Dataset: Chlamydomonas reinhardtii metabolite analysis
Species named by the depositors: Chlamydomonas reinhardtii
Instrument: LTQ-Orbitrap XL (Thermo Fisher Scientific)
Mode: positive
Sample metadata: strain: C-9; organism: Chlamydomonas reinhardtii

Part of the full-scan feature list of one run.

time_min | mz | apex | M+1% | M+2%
0.19 | 743.367 | 7.6e4 | - | -
0.19 | 816.157 | 4.3e4 | - | -
0.22 | 307.993 | 8.3e4 | - | -
0.22 | 551.351 | 7.2e4 | - | -
0.22 | 1911.607 | 6.3e4 | 114 | -
0.22 | 407.197 | 5.9e4 | - | -
0.22 | 931.885 | 4.1e4 | - | -
0.22 | 839.891 | 3.7e4 | - | -
0.22 | 1332.552 | 3.6e4 | - | -
0.22 | 416.198 | 3.4e4 | - | -
0.22 | 466.880 | 3.2e4 | - | -
0.34 | 1430.181 | 3.3e4 | - | -
0.41 | 920.158 | 5.2e4 | - | -
0.41 | 811.008 | 3.5e4 | - | -
0.41 | 308.998 | 3.2e4 | - | -
0.52 | 1113.183 | 3.2e4 | - | -
0.60 | 310.005 | 8.1e4 | - | -
0.60 | 567.587 | 4.6e4 | - | -
0.60 | 801.901 | 4.3e4 | - | -
0.60 | 491.256 | 3.2e4 | - | -
0.64 | 810.952 | 1.7e5 | - | -
0.64 | 235.185 | 4.2e4 | - | -
0.64 | 424.935 | 4.1e4 | - | -
0.64 | 811.468 | 3.6e4 | - | -
0.64 | 810.519 | 3.2e4 | - | -
0.68 | 307.992 | 7.7e4 | - | -
0.68 | 810.364 | 6.5e4 | - | -
0.68 | 1204.248 | 3.8e4 | - | -
0.68 | 857.425 | 3.8e4 | - | -
0.68 | 1129.607 | 3.3e4 | - | -
0.68 | 840.884 | 3.1e4 | - | -
0.71 | 307.994 | 4.7e4 | - | -
0.78 | 312.004 | 4.9e4 | - | -
0.78 | 420.690 | 4.1e4 | - | -
0.78 | 1129.106 | 3.1e4 | - | -
0.86 | 811.377 | 6.3e4 | - | -
0.87 | 1621.157 | 5.8e4 | - | -
0.87 | 811.457 | 5.4e4 | - | -
0.91 | 679.817 | 4.6e4 | - | -
0.91 | 241.971 | 3.7e4 | - | -
